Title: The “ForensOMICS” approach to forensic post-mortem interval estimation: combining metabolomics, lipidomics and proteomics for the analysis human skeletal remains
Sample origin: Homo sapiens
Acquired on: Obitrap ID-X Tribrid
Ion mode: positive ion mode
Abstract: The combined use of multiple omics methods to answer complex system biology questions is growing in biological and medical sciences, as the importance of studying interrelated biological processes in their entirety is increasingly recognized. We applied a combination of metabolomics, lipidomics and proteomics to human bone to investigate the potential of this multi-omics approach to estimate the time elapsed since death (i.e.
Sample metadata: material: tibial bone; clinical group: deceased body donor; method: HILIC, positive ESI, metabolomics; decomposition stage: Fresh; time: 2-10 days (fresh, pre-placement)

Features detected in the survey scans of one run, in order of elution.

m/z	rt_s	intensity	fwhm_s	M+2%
505.389	370	4.2e5	15	-
535.399	370	4.1e5	40	-
667.979	370	4.1e5	59	-
734.019	370	4.0e5	8	-
344.227	370	3.9e5	29	-
239.102	370	3.9e5	9	-
712.005	370	3.8e5	30	-
579.927	370	3.6e5	6	-
835.585	370	3.3e5	8	-
577.366	370	3.1e5	3	-
770.548	370	3.0e5	6	-
778.045	370	3.0e5	4	-
756.031	370	2.9e5	12	-
557.914	370	2.7e5	59	-
239.148	370	2.7e5	121	-
594.444	370	2.4e5	38	-
426.235	370	2.1e5	4	-
131.094	370	2.1e5	6	-
548.727	370	2.0e5	9	-
550.418	370	2.0e5	6	-
646.468	370	2.0e5	9	-
844.083	370	1.7e5	2	-
511.326	370	1.6e5	7	-
864.037	370	1.6e5	3	-
842.023	370	1.5e5	3	-
482.404	370	1.4e5	4	-
622.104	370	1.4e5	3	-
533.842	370	1.4e5	2	-
660.985	370	1.4e5	3	-
666.421	370	1.3e5	4	-
964.712	370	1.3e5	3	-
727.024	370	1.3e5	4	-
798.500	370	1.3e5	3	-
300.201	370	1.3e5	13	-
861.668	370	1.2e5	3	-
754.473	370	1.2e5	2	-
524.373	370	1.1e5	9	-
290.116	370	1.1e5	6	-
211.107	370	1.1e5	11	-
565.360	370	1.1e5	34	-
464.633	370	1.1e5	6	-
609.386	370	1.0e5	4	-
793.064	370	1.0e5	2	-
508.456	370	1.0e5	8	-
656.530	370	1.0e5	3	-
597.750	370	9.0e4	4	-
945.650	370	8.9e4	4	-
636.779	370	8.8e4	5	-
923.636	370	8.8e4	4	-
480.425	370	7.9e4	8	-
653.413	370	7.7e4	4	-
729.589	370	7.6e4	3	-
481.261	370	7.5e4	4	-
102.127	370	7.3e4	66	-
467.802	370	7.3e4	11	-
614.483	370	7.3e4	4	-
880.614	370	7.3e4	11	-
524.451	370	7.1e4	8	-
666.467	370	6.9e4	8	-
367.161	370	6.7e4	5	-
930.078	370	6.6e4	4	-
327.381	370	6.6e4	11	-
419.315	370	6.5e4	22	-
258.108	370	6.4e4	4	-
430.264	370	6.4e4	5	-
129.102	370	6.2e4	5	-
864.535	370	6.2e4	8	-
113.084	370	5.9e4	4	-
406.169	370	1.8e5	6	-
149.128	372	2.6e5	6	-
196.069	373	1.1e5	6	-
572.932	373	7.1e4	6	-
293.121	374	2.0e5	6	-
330.165	374	5.9e4	11	-
254.113	375	1.8e5	8	-
271.139	375	1.8e5	7	-
187.155	375	1.5e5	6	-
261.090	375	8.0e4	6	-
184.144	375	1.7e5	8	-
258.144	375	1.5e5	6	-
598.084	377	6.7e4	6	-
155.054	377	1.3e5	7	-
213.134	378	1.0e5	5	-
272.208	378	6.8e4	6	-
165.102	378	9.3e4	7	-
115.086	379	6.2e4	7	-
243.145	380	1.3e5	6	-
190.118	380	1.3e5	6	-
158.056	380	7.6e4	6	-
242.113	381	8.7e4	8	-
437.235	381	7.3e4	10	-
621.392	381	3.6e5	31	-
687.932	381	3.0e5	12	-
731.959	381	2.9e5	11	-
173.461	381	2.7e5	3	-
819.509	381	2.2e5	26	-
327.201	381	1.8e5	51	-
728.587	381	1.6e5	5	-
445.288	381	1.5e5	17	-
467.301	381	1.4e5	13	-
521.335	381	1.3e5	13	-
389.257	381	1.2e5	11	-
778.546	381	1.1e5	14	-
800.559	381	1.1e5	3	-
682.998	381	1.1e5	7	-
583.409	381	1.1e5	4	-
582.370	381	9.9e4	27	-
393.209	381	9.8e4	6	-
203.139	381	9.7e4	9	-
332.330	381	8.9e4	4	-
842.525	381	8.4e4	28	-
578.368	381	7.1e4	10	-
523.000	382	4.0e5	21	-
564.358	382	3.7e5	18	-
581.701	382	3.4e5	21	-
797.496	382	3.2e5	13	-
549.266	382	3.1e5	5	-
665.920	382	3.1e5	15	-
508.325	382	3.0e5	38	-
643.906	382	2.9e5	10	-
608.384	382	2.9e5	27	-
310.241	382	2.8e5	27	-
493.650	382	2.7e5	33	-
599.379	382	2.7e5	19	-
567.360	382	2.7e5	14	-
283.174	382	2.5e5	67	-
478.974	382	2.4e5	10	-
555.352	382	2.2e5	9	-
533.339	382	1.9e5	8	-
553.020	382	1.9e5	3	-
640.737	382	1.7e5	7	-
607.428	382	1.6e5	6	-
539.048	382	1.4e5	8	-
483.878	382	1.1e5	12	-
569.304	382	1.1e5	6	-
128.081	382	1.0e5	5	-
469.360	382	9.7e4	8	-
201.123	382	9.7e4	5	-
125.071	382	9.6e4	5	-
564.071	382	8.8e4	6	-
886.551	382	6.9e4	11	-
722.508	382	6.7e4	4	-
514.390	382	6.5e4	13	-
178.122	382	6.5e4	24	-
859.102	382	6.3e4	6	-
513.820	382	6.2e4	12	-
735.021	382	6.0e4	13	-
583.320	382	6.0e4	8	-
636.779	383	9.1e4	8	-
537.675	384	3.8e5	27	-
775.483	384	3.7e5	13	-
567.026	384	3.6e5	8	-
160.133	384	3.0e5	12	-
160.108	384	2.8e5	6	-
412.219	384	2.6e5	6	-
596.377	384	2.5e5	23	-
582.036	384	2.4e5	31	-
863.535	384	2.1e5	12	-
533.717	384	2.1e5	20	-
592.753	384	2.0e5	12	-
577.867	384	1.7e5	5	-
131.162	384	1.7e5	81	-
754.473	384	1.5e5	17	-
568.399	384	1.4e5	2	-
721.505	384	1.4e5	14	-
555.854	384	1.2e5	13	-
523.669	384	1.2e5	27	-
129.102	384	1.1e5	5	-
773.616	384	1.0e5	6	-
651.120	384	1.0e5	6	-
784.488	384	9.6e4	13	-
434.200	384	8.9e4	6	-
669.754	384	8.9e4	28	-
887.608	384	8.8e4	8	-
274.273	384	8.6e4	14	-
464.968	384	8.0e4	3	-
641.072	384	7.5e4	21	-
952.089	384	7.2e4	9	-
413.214	384	7.1e4	5	-
445.789	384	6.5e4	23	-
754.975	384	6.2e4	5	-
968.164	384	6.0e4	13	-
607.456	384	5.8e4	9	-
134.117	385	1.0e5	5	-
226.166	385	6.5e4	18	-
626.396	386	9.1e4	20	-
171.124	386	6.2e4	7	-
538.010	387	3.3e5	20	-
173.462	387	3.0e5	3	-
652.410	387	2.6e5	18	-
199.118	387	2.4e5	5	-
820.010	387	2.2e5	8	-
864.037	387	2.1e5	3	-
494.318	387	2.0e5	5	-
599.880	387	2.0e5	13	-
311.134	387	1.9e5	7	-
712.329	387	1.8e5	5	-
597.045	387	1.8e5	2	-
489.314	387	1.7e5	8	-
423.275	387	1.7e5	8	-
